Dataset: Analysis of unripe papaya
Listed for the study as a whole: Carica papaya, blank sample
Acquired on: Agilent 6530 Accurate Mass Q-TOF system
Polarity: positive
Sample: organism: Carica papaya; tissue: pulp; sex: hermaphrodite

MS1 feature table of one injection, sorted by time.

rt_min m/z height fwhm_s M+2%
20.39 182.967 1.3e3 5 -
20.45 183.077 2.6e3 5 -
20.45 158.967 1.9e3 5 -
20.49 183.080 1.3e3 1 -
20.50 183.076 1.9e3 1 -
20.51 198.938 1.2e3 6 -
20.53 111.009 2.2e3 8 -
20.54 182.972 1.2e3 6 -
20.58 122.963 1.9e3 4 -
20.60 223.986 1.8e3 11 -
20.63 198.940 1.4e3 4 -
20.66 200.127 2.2e3 5 -
20.66 184.113 1.3e3 22 -
20.67 183.083 3.9e3 2 -
20.67 141.945 3.9e3 2 -
20.67 84.951 2.6e3 2 -
20.68 107.060 1.7e3 3 -
20.68 89.052 1.3e3 3 -
20.68 97.959 1.2e3 2 -
20.69 152.035 1.3e3 8 -
20.70 142.993 2.2e3 2 -
20.70 200.115 1.5e3 2 -
20.71 125.978 3.1e3 2 -
20.72 149.951 1.4e3 40 -
20.72 84.954 2.7e3 1 -
20.74 182.967 1.2e3 2 -
20.74 211.167 1.5e3 4 -
20.82 128.024 1.4e3 25 -
20.87 129.021 1.2e3 8 -
20.89 107.068 1.3e3 2 -
20.90 342.261 2.9e3 3 -
20.92 158.965 2.0e3 23 -
20.92 182.966 1.3e3 8 -
20.94 161.095 1.9e3 4 -
20.99 112.005 1.4e3 4 -
21.00 153.032 1.2e3 30 -
21.01 152.036 1.4e3 22 -
21.03 255.937 1.3e3 16 -
21.11 107.070 1.7e3 52 -
21.21 149.951 1.7e3 40 -
21.23 122.964 1.6e3 13 -
21.28 198.938 1.3e3 21 -
21.28 128.024 1.3e3 20 -
21.30 112.007 1.6e3 4 -
21.33 158.965 1.9e3 26 -
21.41 112.006 2.1e3 24 -
21.41 182.973 1.3e3 2 -
21.42 223.987 2.1e3 22 -
21.43 182.967 1.5e3 2 -
21.45 152.034 1.3e3 5 -
21.46 168.049 3.4e3 190 -
21.50 152.038 1.3e3 5 -
21.55 163.074 1.5e3 7 -
21.56 198.938 1.4e3 7 -
21.60 158.970 1.6e3 2 -
21.63 223.990 2.1e3 5 -
21.65 212.163 1.5e3 3 -
21.65 198.939 1.4e3 20 -
21.68 158.968 1.5e3 2 -
21.68 230.174 1.2e3 5 -
21.69 198.942 1.4e3 2 -
21.72 922.010 1.6e3 22 -
21.73 163.075 1.3e3 9 -
21.77 103.956 1.4e3 27 -
21.79 182.969 1.3e3 13 -
21.79 223.988 1.8e3 6 -
21.81 158.967 1.5e3 9 -
21.81 163.073 1.3e3 2 -
21.87 152.038 1.2e3 5 -
21.89 152.035 1.4e3 10 -
21.91 182.967 1.4e3 2 -
21.94 239.130 1.3e3 5 -
21.96 163.075 1.5e3 14 -
21.98 182.971 1.5e3 7 -
21.99 158.966 1.5e3 9 -
22.00 97.968 1.7e3 82 -
22.01 198.938 1.2e3 2 -
22.01 223.989 1.7e3 11 -
22.03 115.075 1.4e3 13 -
22.04 223.986 1.8e3 5 -
22.05 182.967 1.4e3 5 -
22.06 128.023 1.2e3 11 -
22.08 111.043 2.6e3 15 -
22.08 122.963 1.3e3 19 -
22.13 158.965 1.6e3 3 -
22.21 175.097 1.3e3 8 -
22.23 158.964 1.5e3 3 -
22.23 182.969 1.3e3 2 -
22.25 122.963 1.3e3 12 -
22.26 112.006 2.1e3 103 -
22.29 182.971 1.2e3 3 -
22.30 198.938 1.3e3 13 -
22.31 158.966 1.5e3 10 -
22.35 255.937 1.2e3 10 -
22.35 182.972 1.3e3 4 -
22.39 129.020 1.3e3 16 -
22.41 239.127 1.5e3 9 -
22.44 152.036 1.2e3 12 -
22.45 255.937 1.3e3 12 -
22.46 246.241 2.0e3 5 -
22.47 239.133 1.3e3 1 -
22.48 163.074 1.8e3 19 -
22.49 239.127 1.6e3 2 -
22.49 171.146 1.2e3 9 -
22.53 239.127 1.9e3 9 -
22.54 163.072 1.4e3 2 -
22.55 158.967 1.5e3 10 -
22.55 103.955 1.2e3 31 -
22.55 182.969 1.3e3 11 -
22.55 163.076 1.5e3 4 -
22.56 66.019 1.4e3 2 -
22.57 158.964 1.3e3 4 -
22.58 198.937 1.3e3 4 -
22.58 171.146 1.3e3 10 -
22.61 198.940 1.4e3 2 -
22.66 158.964 1.3e3 4 -
22.67 239.131 1.2e3 3 -
22.67 158.968 1.3e3 3 -
22.68 128.023 1.5e3 7 -
22.68 182.969 1.3e3 6 -
22.72 239.127 1.6e3 2 -
22.73 158.967 1.5e3 6 -
22.74 198.939 1.3e3 18 -
22.75 143.000 2.6e3 149 -
22.75 149.951 1.2e3 21 -
22.80 163.074 1.9e3 19 -
22.82 239.126 1.7e3 1 -
22.84 255.937 1.3e3 11 -
22.90 158.966 1.5e3 6 -
22.90 245.193 1.6e3 4 -
22.97 158.968 1.4e3 4 -
22.97 171.147 1.2e3 11 -
23.00 182.970 1.4e3 8 -
23.03 182.966 1.6e3 2 -
23.07 264.229 1.4e3 5 -
23.09 122.963 1.4e3 27 -
23.11 198.938 1.3e3 9 -
23.12 107.070 1.5e3 10 -
23.12 191.164 1.3e3 3 -
23.13 182.970 1.5e3 5 -
23.16 152.036 1.5e3 13 -
23.16 158.966 1.6e3 17 -
23.18 191.163 1.5e3 6 -
23.19 239.126 2.6e3 26 -
23.31 171.147 1.4e3 23 -
23.32 214.177 1.5e3 7 -
23.33 182.967 1.3e3 3 -
23.33 261.108 1.2e3 2 -
23.35 158.967 1.3e3 7 -
23.36 214.177 1.2e3 5 -
23.37 128.023 1.2e3 11 -
23.38 239.127 2.8e3 7 -
23.39 115.075 1.3e3 7 -
23.40 182.971 1.2e3 4 -
23.43 111.010 2.2e3 67 -
23.48 173.153 1.7e3 4 -
23.48 143.002 1.9e3 7 -
23.50 198.938 1.3e3 36 -
23.55 223.987 2.3e3 190 -
23.55 128.023 1.3e3 25 -
23.56 164.077 1.7e3 6 -
23.63 158.967 1.3e3 4 -
23.66 122.963 1.3e3 20 -
23.68 221.073 2.3e3 9 -
23.70 223.985 1.7e3 1 -
23.72 299.181 2.3e3 5 -
23.72 255.938 1.2e3 9 -
23.73 163.037 2.6e3 8 -
23.77 158.966 1.3e3 5 -
23.79 182.968 1.6e3 10 -
23.90 143.000 2.3e3 149 -
23.92 256.153 1.6e3 13 -
23.92 291.178 2.3e3 6 -
23.93 163.175 3.5e3 6 -
23.94 308.205 3.8e3 5 -
23.96 191.162 2.0e3 9 -
24.00 152.035 1.4e3 12 -
24.03 239.249 2.3e3 14 -
24.03 182.967 1.6e3 2 -
24.06 241.132 1.4e3 6 -
24.09 223.988 1.7e3 3 -
24.13 158.967 1.4e3 24 -
24.15 182.969 1.3e3 3 -
24.16 262.109 2.1e3 2 -
24.19 343.291 2.4e3 4 -
24.21 152.036 1.3e3 12 -
24.22 278.086 1.5e3 2 -
24.25 105.033 1.6e3 7 -
24.26 256.152 3.2e3 8 -
24.26 308.102 1.5e3 5 -
24.26 307.100 3.7e3 6 -
24.27 256.154 3.0e3 4 -
24.27 168.050 2.3e3 8 -
24.27 263.113 1.6e3 8 -
24.27 123.043 3.7e3 7 -
24.28 240.253 1.7e3 3 -
24.29 323.077 1.4e3 6 -
24.30 198.939 1.3e3 20 -
24.31 271.172 1.8e3 10 -
24.33 158.970 1.4e3 4 -
